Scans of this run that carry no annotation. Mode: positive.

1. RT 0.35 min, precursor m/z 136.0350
78.9974 2
91.0541 6
97.0078 12
99.0034 15
111.0234 2
113.0190 43
117.9593 3
122.0194 100
136.0349 30

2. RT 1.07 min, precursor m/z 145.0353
62.9294 2
84.9599 13
97.0076 8
102.9704 4
120.9809 2
121.9662 12
122.0193 100

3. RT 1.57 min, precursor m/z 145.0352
62.9294 2
84.9598 12
97.0077 8
102.9701 3
120.9809 2
121.9662 15
122.0193 100

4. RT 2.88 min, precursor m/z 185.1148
54.9976 3
56.0537 3
84.9599 76
102.9703 15
120.9808 8
124.9736 3
134.0125 3
162.0075 26
185.1149 100

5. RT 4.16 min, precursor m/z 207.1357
57.8913 4
63.9782 4
84.9599 100
93.8884 4
102.9704 21
120.9808 11
125.9860 6
133.9749 6
143.9968 40
149.0597 18
184.9200 7
187.7917 5
202.9310 5
207.1360 22

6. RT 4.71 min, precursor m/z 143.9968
56.9653 7
62.9295 11
70.0128 4
79.0181 50
84.9598 50
88.0232 45
97.0075 9
97.0286 5
102.9703 15
103.9555 6
120.0238 9
120.9808 9
121.9661 79
122.0192 100
134.0127 3

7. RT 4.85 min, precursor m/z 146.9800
64.9276 16
97.0078 3
105.9538 5
122.0194 6
123.0227 4
123.9644 100
124.0149 51
142.0256 8
146.9803 3

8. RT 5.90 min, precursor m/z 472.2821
56.9652 1
64.0051 1
74.0538 1
183.8252 1
313.7367 1
357.1106 1
410.2751 1
425.2322 1
426.2313 3
427.2468 1
427.7356 1
428.2845 12
429.2874 1
433.8118 1
446.2949 13
447.2977 1
454.2621 12
455.2702 1
464.3024 2
472.2778 100

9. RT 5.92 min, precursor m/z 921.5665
422.2141 9
424.2297 100
425.1807 4
425.2412 17
426.2460 92
427.2477 12
428.2245 9
440.2258 11
442.2457 26
444.2557 51
458.2359 9
462.2664 41
470.2349 94
471.2379 14
476.2472 22
487.2485 12
488.2463 97
489.2516 12
501.2759 21
545.2675 13
797.5581 4
885.5407 4

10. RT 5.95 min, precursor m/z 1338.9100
428.2833 4
446.2963 4
454.2613 15
472.2735 88
473.2744 6
490.2838 100
491.2867 9
508.2918 4
1060.6887 2
1230.9060 2
1274.3060 2

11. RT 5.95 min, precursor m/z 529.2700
62.9164 4
101.0402 5
131.0648 4
221.1258 4
236.0959 4
422.2121 6
424.0423 5
424.2291 55
425.1765 5
425.2438 6
426.2469 57
442.2395 4
470.2350 73
470.9163 5
471.2377 17
487.2501 9
488.2454 100
511.0510 5

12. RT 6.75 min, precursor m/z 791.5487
63.9238 5
140.1270 6
148.8075 6
214.9663 6
415.2509 30
433.2628 94
451.2737 100
452.2785 9
711.1336 7

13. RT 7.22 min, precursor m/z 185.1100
61.0820 4
61.9372 5
84.9599 100
95.0095 5
102.9702 23
120.8459 5
120.9650 37
120.9809 20
121.9665 11
132.9667 5
134.0122 9
143.9809 24
143.9968 8
152.9545 9
162.0072 40

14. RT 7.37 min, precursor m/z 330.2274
124.0866 2
153.0037 9
155.0190 21
171.0139 100
172.0142 4
221.1032 4
223.1179 9
239.1127 36
307.2109 21

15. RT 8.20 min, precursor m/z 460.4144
76.0397 5
111.0947 3
286.2926 4
418.3318 5
442.4068 14
460.4149 100

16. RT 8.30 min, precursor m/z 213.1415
83.0856 2
88.0758 6
90.9032 7
129.0475 6
130.9326 3
131.9297 29
139.9666 3
141.0002 2
145.0428 8
148.9438 15
148.9689 7
149.9405 100
167.9510 7
172.9565 3
195.1307 3
197.1100 3
213.1419 32

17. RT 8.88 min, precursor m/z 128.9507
50.9117 2
55.9350 7
59.9307 13
65.9927 2
70.0654 3
72.9373 3
85.0069 13
86.0064 100
86.0961 4
95.0117 21
106.9427 4
108.9577 3
111.9682 34
112.9670 6
118.9673 5
128.9514 6

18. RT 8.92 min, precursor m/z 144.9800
62.9294 19
103.9555 11
121.9661 100
144.9821 3

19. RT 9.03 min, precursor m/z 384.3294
57.0521 5
80.9482 9
92.0527 12
178.0036 6
193.8591 7
253.9340 8
384.3304 100

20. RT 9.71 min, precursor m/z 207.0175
115.9641 100
116.9720 4
133.9747 58
156.9906 4
165.9909 7
184.0016 21

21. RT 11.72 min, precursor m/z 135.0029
64.9276 100
94.0651 4
105.9538 6
107.0856 6
108.0806 4
111.1146 3
123.9644 68
124.9681 5

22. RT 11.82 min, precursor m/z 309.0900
90.9766 6
121.9660 5
138.9927 3
186.9926 5
204.0198 4
210.0089 4
227.0354 14
228.0195 12
229.0148 10
251.0349 3
268.0617 100
269.0660 6
309.0878 14

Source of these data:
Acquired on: Q Exactive
Sample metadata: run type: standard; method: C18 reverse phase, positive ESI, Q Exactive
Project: ONR Primary Bile acids
Keywords: GNPS, Metabolomics, Bile acids
Accession: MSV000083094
